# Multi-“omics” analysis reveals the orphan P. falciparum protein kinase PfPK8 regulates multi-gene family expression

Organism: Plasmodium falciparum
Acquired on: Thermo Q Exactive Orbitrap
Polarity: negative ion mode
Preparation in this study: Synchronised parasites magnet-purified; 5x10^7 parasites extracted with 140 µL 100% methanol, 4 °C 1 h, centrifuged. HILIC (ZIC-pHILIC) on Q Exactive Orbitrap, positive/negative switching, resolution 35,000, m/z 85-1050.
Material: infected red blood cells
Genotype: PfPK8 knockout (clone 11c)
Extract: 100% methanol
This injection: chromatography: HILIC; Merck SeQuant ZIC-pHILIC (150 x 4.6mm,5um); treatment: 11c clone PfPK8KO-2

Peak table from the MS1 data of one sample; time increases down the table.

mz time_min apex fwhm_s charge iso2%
176.044 15.38 1.5e5 9 - -
143.083 15.38 1.2e5 39 - -
399.250 15.38 1.1e5 23 1 -
213.161 15.38 1.0e5 43 - -
116.960 15.38 8.9e4 17 - -
96.960 15.38 8.0e4 4 - -
328.059 15.38 6.7e4 10 - -
122.968 15.38 5.7e4 9 - -
160.949 15.38 5.5e4 13 - -
326.134 15.38 5.1e4 8 - -
337.128 15.38 5.0e4 10 - -
232.983 15.38 4.6e4 8 - -
100.986 15.39 2.1e5 20 - -
241.156 15.39 1.2e5 33 - -
144.976 15.39 9.2e4 15 - -
415.146 15.39 7.7e4 15 1 -
679.503 15.39 5.7e4 12 - -
90.971 15.39 5.2e4 13 - -
116.929 15.41 9.1e4 15 - -
413.215 15.41 6.0e4 15 - -
290.100 15.42 2.1e5 9 1 -
274.021 15.42 7.8e4 4 - -
348.971 15.42 6.2e4 5 - -
158.944 15.42 5.6e4 4 - -
134.865 15.42 4.9e4 15 - -
549.305 15.44 3.0e5 6 1 -
252.039 15.44 2.1e5 4 - -
280.036 15.44 1.9e5 9 - -
775.473 15.44 1.8e5 9 1 -
209.070 15.44 1.7e5 12 - -
118.952 15.44 1.3e5 8 - -
340.128 15.44 1.1e5 10 - -
136.962 15.44 8.5e4 6 - -
308.058 15.44 8.5e4 7 - -
136.950 15.44 7.9e4 6 - -
180.952 15.44 7.0e4 10 - -
469.195 15.44 6.8e4 5 - -
581.160 15.44 5.5e4 5 - -
446.948 15.44 5.0e4 4 - -
344.050 15.46 2.5e5 9 - -
174.947 15.46 1.5e5 7 - -
378.013 15.46 1.1e5 5 - -
198.918 15.46 1.1e5 9 - -
404.053 15.46 1.1e5 9 - -
232.902 15.46 1.0e5 7 - -
331.055 15.46 6.4e4 5 - -
548.813 15.46 6.1e4 6 - -
873.452 15.46 5.9e4 7 - -
647.283 15.46 5.8e4 5 - -
434.865 15.46 5.4e4 4 - -
120.067 15.46 4.6e4 14 - -
254.913 15.48 3.3e5 6 - -
475.990 15.48 1.4e5 9 - -
573.967 15.48 1.2e5 8 - -
532.840 15.48 9.4e4 5 - -
630.817 15.48 8.3e4 6 - -
352.890 15.48 6.5e4 4 - -
442.028 15.48 5.4e4 6 - -
504.011 15.48 4.6e4 5 - -
334.880 15.49 3.6e5 10 - -
96.975 15.49 3.6e5 3 - -
424.966 15.49 3.5e5 8 - -
196.895 15.49 2.8e5 7 - -
236.903 15.49 1.6e5 7 - -
330.880 15.49 1.0e5 6 - -
534.805 15.49 8.2e4 8 - -
358.126 15.49 6.9e4 14 - -
732.037 15.49 6.1e4 5 - -
632.782 15.49 4.9e4 8 - -
268.983 15.49 4.6e4 6 - -
608.836 15.51 3.2e5 14 - -
526.831 15.51 1.4e5 10 - -
228.063 15.51 1.4e5 14 - -
671.944 15.51 1.1e5 5 - -
432.857 15.51 1.0e5 9 - -
314.958 15.51 9.8e4 11 - -
522.943 15.51 8.1e4 7 - -
769.921 15.51 7.4e4 6 - -
261.028 15.51 5.1e4 17 - -
646.789 15.51 4.5e4 6 - -
428.856 15.52 1.9e5 14 - -
706.811 15.52 1.8e5 10 - -
804.789 15.52 1.3e5 11 - -
435.119 15.52 1.2e5 12 - -
112.997 15.52 1.1e5 5 - -
152.986 15.52 7.1e4 12 - -
902.766 15.52 7.1e4 12 - -
513.823 15.54 1.3e5 7 - -
507.979 15.54 1.2e5 8 - -
624.806 15.54 1.1e5 8 - -
298.859 15.54 8.6e4 9 - -
194.997 15.54 8.5e4 10 - -
869.314 15.54 8.4e4 5 - -
904.737 15.54 7.0e4 7 - -
703.934 15.54 6.8e4 8 - -
112.973 15.54 6.1e4 16 - -
176.915 15.56 2.0e5 15 - -
323.048 15.56 1.4e5 9 - -
474.185 15.56 9.2e4 18 - -
416.037 15.56 7.4e4 13 - -
292.978 15.57 1.3e5 7 - -
133.030 15.57 1.1e5 15 - -
517.999 15.57 1.0e5 7 - -
216.981 15.57 4.5e4 13 - -
742.333 15.59 2.4e5 9 - -
978.761 15.59 2.0e5 9 - -
938.287 15.59 2.0e5 9 - -
843.862 15.59 1.7e5 8 - -
696.899 15.59 1.4e5 4 - -
210.962 15.59 1.3e5 12 - -
745.887 15.59 1.3e5 11 - -
319.053 15.59 1.2e5 10 - -
480.982 15.59 1.1e5 10 - -
708.965 15.59 1.1e5 12 - -
605.957 15.59 9.7e4 13 - -
1134.242 15.59 9.0e4 6 - -
1000.742 15.59 8.2e4 10 - -
420.021 15.61 4.5e5 10 - -
840.309 15.61 3.7e5 10 - -
880.785 15.61 3.5e5 10 - -
791.321 15.61 3.4e5 10 - -
392.904 15.61 3.4e5 14 - -
889.299 15.61 2.7e5 9 - -
312.026 15.61 2.0e5 11 - -
490.881 15.61 1.8e5 14 - -
987.275 15.61 1.7e5 7 - -
514.824 15.61 1.5e5 10 - -
588.859 15.61 1.4e5 11 - -
610.988 15.61 1.2e5 12 - -
794.876 15.61 1.2e5 9 - -
884.319 15.61 1.2e5 7 - -
1085.254 15.61 1.0e5 6 - -
1076.739 15.61 1.0e5 10 - -
328.967 15.61 8.1e4 7 - -
1036.262 15.61 4.6e4 5 - -
112.977 15.62 2.4e5 20 - -
835.329 15.62 1.5e5 5 - -
933.307 15.62 1.4e5 6 - -
615.975 15.62 1.1e5 7 - -
612.802 15.62 9.6e4 11 - -
982.296 15.62 9.1e4 7 - -
325.184 15.62 6.2e4 31 - -
166.975 15.62 4.6e4 8 - -
112.979 15.64 1.4e5 12 - -
390.954 15.64 1.2e5 9 - -
892.853 15.64 1.1e5 11 - -
360.141 15.64 1.0e5 10 - -
686.835 15.64 1.0e5 5 - -
142.975 15.64 9.6e4 9 - -
941.841 15.64 9.4e4 10 - -
806.756 15.64 9.1e4 13 - -
292.951 15.65 3.1e5 14 - -
237.091 15.65 2.4e5 13 - -
951.297 15.65 1.2e5 6 - -
391.905 15.65 1.1e5 7 - -
311.169 15.65 9.5e4 11 - -
853.320 15.67 2.0e5 6 - -
281.249 15.67 1.2e5 49 - -
176.949 15.68 2.9e5 15 - -
804.329 15.68 2.4e5 5 - -
194.917 15.68 2.2e5 14 - -
902.308 15.68 1.5e5 5 - -
202.012 15.68 9.7e4 14 - -
1119.782 15.68 9.6e4 4 - -
132.997 15.68 9.5e4 13 - -
923.827 15.70 3.2e5 8 - -
133.025 15.70 2.9e5 7 - -
133.001 15.70 2.3e5 15 - -
755.341 15.70 1.9e5 5 - -
1021.805 15.70 1.9e5 6 - -
454.977 15.70 1.0e5 11 - -
112.998 15.70 6.9e4 7 - -
356.999 15.72 3.3e5 16 - -
874.839 15.72 1.7e5 7 - -
139.998 15.72 1.4e5 4 - -
678.886 15.72 8.6e4 4 - -
653.843 15.72 5.8e4 9 - -
112.994 15.73 2.5e5 9 - -
776.863 15.73 2.2e5 8 - -
945.347 15.73 1.6e5 4 - -
994.336 15.73 1.2e5 6 - -
761.369 15.73 6.9e4 8 - -
738.865 15.73 6.8e4 6 - -
809.375 15.73 5.4e4 9 - -
140.022 15.75 3.0e5 9 - -
966.870 15.75 2.9e5 7 - -
847.371 15.75 1.9e5 6 - -
1064.846 15.75 1.9e5 6 - -
896.359 15.75 1.8e5 5 - -
1015.858 15.75 1.5e5 6 - -
1107.888 15.75 1.4e5 7 - -
307.115 15.75 1.2e5 10 - -
749.853 15.75 9.7e4 21 - -
847.831 15.75 8.4e4 6 - -
416.190 15.75 6.9e4 10 - -
712.379 15.75 5.2e4 6 - -
749.395 15.76 2.4e5 7 - -
798.383 15.76 2.3e5 7 - -
819.904 15.76 2.1e5 7 1 -
700.407 15.76 1.8e5 8 - -
